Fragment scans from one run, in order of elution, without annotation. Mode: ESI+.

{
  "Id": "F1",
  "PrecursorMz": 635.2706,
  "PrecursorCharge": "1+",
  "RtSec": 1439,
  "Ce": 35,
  "mzs": [617.2004, 589.2115, 607.1703, 472.2286, 454.2501, 498.1329, 480.1901, 470.2245, 599.2772, 398.1663, 444.2117],
  "intensities": [100, 32, 25, 14, 8, 7, 5, 5, 4, 3, 2]
}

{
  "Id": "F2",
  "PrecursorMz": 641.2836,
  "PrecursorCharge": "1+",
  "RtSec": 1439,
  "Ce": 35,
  "mzs": [623.1976, 621.2495, 622.2427, 613.2921, 593.3099, 620.3050, 476.2065, 612.2195, 595.3784, 592.4641, 594.3722, 504.1694, 458.2284, 475.1706, 474.1702, 486.2449, 503.3856, 456.2640, 478.2171, 603.1585, 611.2769, 591.3084],
  "intensities": [100, 66, 50, 46, 36, 27, 27, 18, 15, 13, 12, 11, 10, 8, 7, 7, 6, 6, 5, 5, 5, 5]
}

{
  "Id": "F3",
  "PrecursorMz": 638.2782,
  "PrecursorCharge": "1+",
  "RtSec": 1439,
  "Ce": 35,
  "mzs": [619.2630, 620.2466, 609.2096, 592.2852, 610.2260, 591.2933, 618.3626, 474.2338, 617.2219, 590.4386, 472.3195, 475.2906, 500.1653, 589.3130, 473.2948, 454.1953, 456.2156, 482.1982, 501.3291, 455.3151, 457.3389, 471.6573],
  "intensities": [100, 82, 46, 32, 30, 29, 23, 21, 16, 11, 11, 11, 10, 10, 9, 9, 9, 6, 6, 5, 5, 4]
}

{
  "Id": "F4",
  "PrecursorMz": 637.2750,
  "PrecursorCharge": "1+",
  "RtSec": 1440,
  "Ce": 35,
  "mzs": [619.2260, 617.2285, 618.3442, 589.2377, 607.1959, 591.3342, 620.2206, 609.2480, 472.2420, 608.4447, 474.1971, 590.3048, 454.1799, 610.2501, 592.2993, 500.2368, 498.1136, 473.2388, 456.2443, 470.1860, 482.1812, 455.4404],
  "intensities": [100, 89, 50, 24, 22, 19, 18, 16, 15, 10, 9, 9, 7, 7, 6, 6, 5, 5, 4, 4, 3, 3]
}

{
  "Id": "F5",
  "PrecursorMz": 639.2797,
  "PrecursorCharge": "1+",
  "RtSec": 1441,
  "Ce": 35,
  "mzs": [621.2531, 620.2328, 619.3058, 611.2590, 593.2953, 591.2758, 610.4835, 474.2206, 592.4152, 618.4684, 476.2103, 456.2765, 502.1768, 484.1722, 609.6850, 475.2493, 590.5113, 472.2541, 473.3979, 458.2979, 501.3722, 601.2957],
  "intensities": [100, 41, 29, 27, 23, 22, 19, 16, 15, 11, 9, 7, 7, 7, 6, 6, 5, 5, 4, 4, 3, 3]
}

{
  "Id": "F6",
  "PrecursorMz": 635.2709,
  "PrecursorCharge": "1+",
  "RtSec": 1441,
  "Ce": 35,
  "mzs": [617.2275, 589.2187, 607.1520, 472.2038, 454.1784, 498.2861, 480.2475, 470.2318, 599.3783, 444.2908, 398.1726],
  "intensities": [100, 27, 22, 12, 6, 6, 5, 4, 3, 2, 2]
}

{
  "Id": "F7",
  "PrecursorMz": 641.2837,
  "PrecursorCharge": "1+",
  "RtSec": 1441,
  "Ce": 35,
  "mzs": [623.2014, 621.2470, 622.2306, 613.2620, 593.2921, 476.2117, 612.2120, 620.1797, 595.3635, 592.4799, 458.2228, 486.3012, 504.1796, 594.3274, 475.1788, 474.1242, 456.3035, 477.1689, 591.4069, 503.3363, 478.2183, 611.0783],
  "intensities": [100, 62, 43, 42, 32, 23, 19, 17, 14, 10, 10, 8, 8, 8, 7, 6, 5, 5, 5, 5, 4, 4]
}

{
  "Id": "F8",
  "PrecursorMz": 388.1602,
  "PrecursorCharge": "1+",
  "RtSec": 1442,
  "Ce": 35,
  "mzs": [335.0327, 230.9533, 213.0881, 249.0313, 352.9459, 126.9795, 317.0980, 248.1033, 189.1575, 266.0642, 370.1229, 352.0802, 201.0534, 369.2411, 145.1304],
  "intensities": [100, 63, 26, 24, 21, 12, 10, 9, 6, 4, 4, 4, 3, 2, 2]
}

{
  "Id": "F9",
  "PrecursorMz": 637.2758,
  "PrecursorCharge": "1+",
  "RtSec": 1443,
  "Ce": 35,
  "mzs": [617.2057, 619.2991, 618.3556, 589.2678, 609.2125, 620.2184, 607.2538, 591.2285, 472.2828, 474.2192, 592.3383, 608.2286, 590.2475, 454.2709, 610.2012, 456.2578, 498.1726, 482.2308, 473.2294, 500.3594, 599.2549, 455.2429],
  "intensities": [100, 97, 51, 21, 18, 18, 17, 17, 15, 8, 8, 7, 7, 6, 5, 4, 4, 4, 3, 3, 3, 3]
}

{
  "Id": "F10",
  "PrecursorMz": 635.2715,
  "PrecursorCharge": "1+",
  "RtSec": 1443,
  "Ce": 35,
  "mzs": [617.1786, 589.2492, 607.2268, 472.2528, 454.1808, 498.0948, 470.1605, 480.1772, 599.2411, 398.1738],
  "intensities": [100, 23, 18, 10, 6, 4, 4, 4, 3, 2]
}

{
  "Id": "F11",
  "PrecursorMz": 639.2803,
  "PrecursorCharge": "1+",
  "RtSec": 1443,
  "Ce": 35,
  "mzs": [621.2570, 620.4359, 619.2446, 611.2307, 593.2685, 591.1920, 474.1936, 610.4413, 476.3079, 592.3138, 456.3127, 502.2933, 484.2343, 609.7030, 618.1582, 472.1778, 475.2279, 473.3636, 458.2667, 501.3671, 483.3080, 457.3698],
  "intensities": [100, 61, 38, 30, 25, 24, 15, 11, 9, 9, 7, 6, 6, 6, 6, 5, 4, 4, 4, 4, 2, 2]
}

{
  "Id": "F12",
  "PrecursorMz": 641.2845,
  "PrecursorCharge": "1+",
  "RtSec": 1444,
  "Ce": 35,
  "mzs": [623.2167, 621.2435, 622.3680, 593.3104, 613.2192, 476.1918, 612.3309, 620.1736, 595.2875, 504.1688, 592.2919, 458.2515, 594.2724, 474.2103, 486.1786, 456.1726, 475.2237, 478.1725, 448.1243, 477.1814, 611.3482, 591.2393],
  "intensities": [100, 58, 34, 29, 28, 17, 12, 11, 10, 9, 6, 6, 5, 5, 5, 4, 4, 4, 3, 3, 3, 3]
}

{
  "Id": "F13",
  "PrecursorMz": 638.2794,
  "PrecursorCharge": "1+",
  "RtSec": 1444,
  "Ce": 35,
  "mzs": [619.3215, 620.2778, 609.2324, 591.2745, 610.2386, 618.5612, 592.2467, 474.1911, 617.2584, 472.2490, 500.1294, 589.2810, 475.2685, 590.2653, 456.2363, 473.3894, 482.2374, 501.2282, 454.1571, 608.5832, 457.1768, 455.2316],
  "intensities": [100, 68, 35, 24, 20, 20, 19, 15, 15, 9, 8, 7, 7, 6, 5, 5, 5, 4, 4, 4, 3, 3]
}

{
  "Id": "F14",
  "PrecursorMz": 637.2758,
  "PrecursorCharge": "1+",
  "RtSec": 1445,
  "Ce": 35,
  "mzs": [617.2928, 619.2190, 618.2312, 620.2144, 607.2158, 472.2051, 589.1957, 591.2903, 609.1954, 608.4160, 590.2845, 474.1671, 592.3222, 610.1850, 454.2333, 473.2375, 500.1414, 456.2460, 498.1216, 482.2298, 470.2283],
  "intensities": [100, 86, 40, 18, 12, 12, 12, 12, 11, 7, 6, 6, 5, 4, 4, 4, 4, 3, 3, 2, 2]
}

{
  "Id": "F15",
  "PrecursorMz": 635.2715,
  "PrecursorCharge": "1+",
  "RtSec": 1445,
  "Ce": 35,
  "mzs": [617.1954, 589.2164, 607.1955, 472.1573, 454.2491, 480.1804, 498.0982, 470.1633],
  "intensities": [100, 16, 13, 6, 3, 3, 3, 3]
}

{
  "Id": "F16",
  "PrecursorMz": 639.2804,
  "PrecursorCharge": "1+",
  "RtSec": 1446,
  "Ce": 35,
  "mzs": [621.2242, 620.2515, 619.2750, 611.2296, 591.2959, 593.2855, 474.2464, 592.5397, 610.2407, 618.3544, 476.2239, 484.3268, 456.2102, 502.1049, 475.4212, 472.2251, 458.3633, 473.3221, 603.3143, 609.5577],
  "intensities": [100, 29, 29, 23, 15, 13, 10, 10, 9, 6, 6, 5, 4, 4, 4, 3, 3, 2, 2, 2]
}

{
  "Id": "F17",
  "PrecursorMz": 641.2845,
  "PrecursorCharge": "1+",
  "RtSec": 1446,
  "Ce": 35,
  "mzs": [623.2629, 621.2330, 622.4469, 593.2515, 613.3118, 620.2988, 476.1970, 612.3532, 595.3934, 594.3646, 504.1898, 458.2331, 592.2223, 611.4425, 486.3140, 474.1234, 478.2680, 503.2110, 475.3012, 448.1791, 591.1198, 456.3433],
  "intensities": [100, 50, 48, 29, 21, 17, 15, 11, 8, 7, 7, 6, 6, 6, 5, 5, 3, 3, 3, 2, 2, 2]
}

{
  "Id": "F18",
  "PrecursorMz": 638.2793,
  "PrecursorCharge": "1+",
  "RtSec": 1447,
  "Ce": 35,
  "mzs": [619.2541, 620.2103, 609.1628, 591.3182, 592.3463, 618.5143, 617.2567, 610.1679, 474.2051, 589.2430, 500.1051, 473.3064, 590.2756, 472.2017, 482.2148, 475.2875, 456.2166, 454.1877, 501.2598, 483.2581, 457.2877, 446.2874],
  "intensities": [100, 75, 40, 27, 19, 18, 15, 14, 13, 9, 8, 8, 7, 7, 6, 6, 5, 4, 3, 3, 3, 2]
}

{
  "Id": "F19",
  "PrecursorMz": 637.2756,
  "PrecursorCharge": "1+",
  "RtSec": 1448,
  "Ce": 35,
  "mzs": [617.2366, 619.2657, 618.4160, 620.1887, 589.2751, 607.1943, 609.2353, 591.3065, 472.1833, 590.3952, 608.3227, 474.1473, 610.1777, 592.3387, 454.2100, 500.1841, 482.2038, 470.1656, 456.2871, 498.1827, 398.1780, 473.1707],
  "intensities": [100, 69, 51, 16, 13, 12, 11, 11, 8, 6, 5, 5, 5, 4, 4, 3, 3, 3, 2, 2, 2, 2]
}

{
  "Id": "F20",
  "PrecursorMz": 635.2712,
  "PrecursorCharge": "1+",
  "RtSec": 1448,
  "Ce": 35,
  "mzs": [617.2186, 589.3815, 607.1526, 472.1313, 480.1643, 498.1174, 454.2337, 470.2877],
  "intensities": [100, 12, 12, 7, 3, 3, 3, 2]
}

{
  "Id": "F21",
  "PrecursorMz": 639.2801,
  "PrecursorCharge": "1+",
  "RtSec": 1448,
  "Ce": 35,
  "mzs": [621.2498, 619.3444, 620.2621, 611.1861, 593.2314, 591.3024, 474.2072, 610.3624, 476.2560, 592.3373, 618.4056, 502.2187, 475.3660, 484.2248, 456.2496, 590.6713, 472.1656, 458.2375, 609.4405, 501.1332, 473.1884],
  "intensities": [100, 29, 29, 20, 14, 13, 10, 10, 8, 7, 6, 6, 5, 5, 4, 4, 3, 3, 3, 2, 2]
}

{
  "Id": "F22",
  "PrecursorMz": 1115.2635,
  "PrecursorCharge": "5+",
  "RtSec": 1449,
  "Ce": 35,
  "mzs": [1352.7396, 1081.4020, 1368.5121, 1365.2670, 1364.4569, 1328.3134, 1369.2548, 1356.4904, 1332.7338, 1313.2495, 1330.9614, 1357.3849, 1331.7344, 1348.7551, 1320.4003, 1097.3337, 1351.6755, 1279.7803, 1347.9745, 1371.4235, 1361.1124, 1279.0730],
  "intensities": [100, 39, 30, 27, 21, 20, 20, 18, 18, 17, 16, 16, 15, 15, 15, 14, 14, 14, 14, 13, 13, 13]
}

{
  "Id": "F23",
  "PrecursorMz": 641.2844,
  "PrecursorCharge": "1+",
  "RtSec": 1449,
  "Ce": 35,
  "mzs": [623.2386, 621.2635, 622.4247, 613.2489, 593.2853, 476.2916, 595.3057, 612.4666, 620.1624, 458.2853, 504.1927, 474.0830, 594.2403, 486.2781, 592.2809, 603.1508, 611.4487, 591.2480, 475.3560, 478.2483, 456.2977, 400.1842],
  "intensities": [100, 45, 26, 21, 21, 15, 11, 11, 8, 6, 5, 5, 5, 4, 4, 4, 4, 4, 3, 2, 2, 2]
}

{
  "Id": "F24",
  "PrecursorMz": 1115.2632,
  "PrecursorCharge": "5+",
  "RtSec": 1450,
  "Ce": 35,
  "mzs": [1353.1635, 1369.4478, 1352.1603, 1354.1979, 1348.7206, 1081.2805, 1279.2601, 1328.8312, 1365.5343, 1331.8091, 1280.3406, 1332.6820, 1357.4747, 1330.6877, 1082.0603, 1368.4996, 1095.2557, 1364.6949, 1337.4581, 1366.4559, 1336.2440, 1356.6421],
  "intensities": [100, 40, 39, 34, 28, 27, 26, 24, 24, 23, 22, 22, 22, 21, 20, 20, 19, 19, 19, 18, 16, 15]
}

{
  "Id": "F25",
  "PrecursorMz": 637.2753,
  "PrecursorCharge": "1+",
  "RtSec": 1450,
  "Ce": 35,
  "mzs": [619.2903, 618.4261, 591.2640, 609.2786, 617.1652, 474.2154, 608.6231, 472.1577, 589.2393, 590.2661, 500.2780, 456.2975, 454.2081, 482.2374, 601.3167],
  "intensities": [100, 33, 24, 18, 12, 11, 10, 7, 6, 5, 4, 4, 4, 3, 2]
}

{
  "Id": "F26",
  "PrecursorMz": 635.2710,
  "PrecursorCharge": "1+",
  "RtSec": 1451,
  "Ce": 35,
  "mzs": [617.2243, 607.0695, 589.3423, 472.2740, 454.1496, 470.1725, 498.1743, 480.2373],
  "intensities": [100, 15, 14, 7, 4, 3, 3, 2]
}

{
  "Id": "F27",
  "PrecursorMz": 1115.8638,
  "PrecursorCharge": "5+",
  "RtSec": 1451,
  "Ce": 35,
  "mzs": [1353.6663, 1353.0170, 1081.8899, 1369.2885, 1365.6166, 1352.3672, 1332.4270, 1356.9840, 1348.5337, 1279.9756, 1328.1537, 1324.3835, 1371.8990, 1331.2162, 1364.5692, 1097.3495, 1081.0776, 1336.8871, 1279.0146, 1328.9584, 1321.0509, 1275.4080],
  "intensities": [100, 85, 77, 76, 68, 60, 53, 53, 42, 40, 38, 37, 37, 34, 32, 29, 26, 26, 25, 23, 21, 21]
}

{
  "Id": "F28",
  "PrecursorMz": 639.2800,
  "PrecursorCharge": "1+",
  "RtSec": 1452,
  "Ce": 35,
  "mzs": [621.3638, 620.7353, 619.2551, 611.3223, 593.3251, 591.2303, 474.2612, 476.1732, 484.2159, 610.5366, 456.2856, 502.1631, 592.5777, 472.2120, 446.1441, 458.2369, 428.1333, 618.0921, 398.1403, 609.7108],
  "intensities": [100, 40, 38, 31, 19, 18, 12, 8, 7, 7, 6, 6, 6, 4, 3, 3, 3, 3, 2, 2]
}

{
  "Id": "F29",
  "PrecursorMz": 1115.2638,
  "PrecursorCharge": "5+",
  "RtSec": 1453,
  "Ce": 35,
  "mzs": [1353.0234, 1352.2023, 1332.1356, 1368.7635, 1082.1172, 1353.6476, 1365.4391, 1370.2512, 1356.5741, 1354.4338, 1328.7472, 1364.5647, 1349.1696, 1366.4432, 1320.6349, 1358.1293, 1081.1649, 1333.1633, 1357.4585, 1337.2255, 1095.3003, 1279.0465],
  "intensities": [100, 72, 67, 67, 62, 58, 53, 52, 50, 49, 42, 39, 37, 36, 36, 35, 34, 33, 33, 32, 31, 30]
}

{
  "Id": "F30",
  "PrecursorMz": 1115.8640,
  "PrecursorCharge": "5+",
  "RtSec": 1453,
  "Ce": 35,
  "mzs": [1353.4476, 1352.4712, 1081.6530, 1369.1918, 1366.0397, 1328.7603, 1331.9680, 1279.6028, 1365.2548, 1332.9535, 1356.7734, 1324.8890, 1361.4276, 1082.5603, 1357.4332, 1097.4954, 1321.0089, 1364.5093, 1327.9535, 1349.2319, 1336.6879, 1102.8958],
  "intensities": [100, 64, 47, 39, 34, 33, 32, 31, 30, 29, 27, 26, 23, 22, 21, 21, 20, 20, 19, 17, 17, 16]
}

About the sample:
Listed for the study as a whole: Physcomitrium patens, blank sample
Instrument: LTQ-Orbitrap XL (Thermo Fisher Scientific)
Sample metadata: organism: Physcomitrium patens; tissue: gametophore; strain: Gransden; treatment: 18O treatment
Data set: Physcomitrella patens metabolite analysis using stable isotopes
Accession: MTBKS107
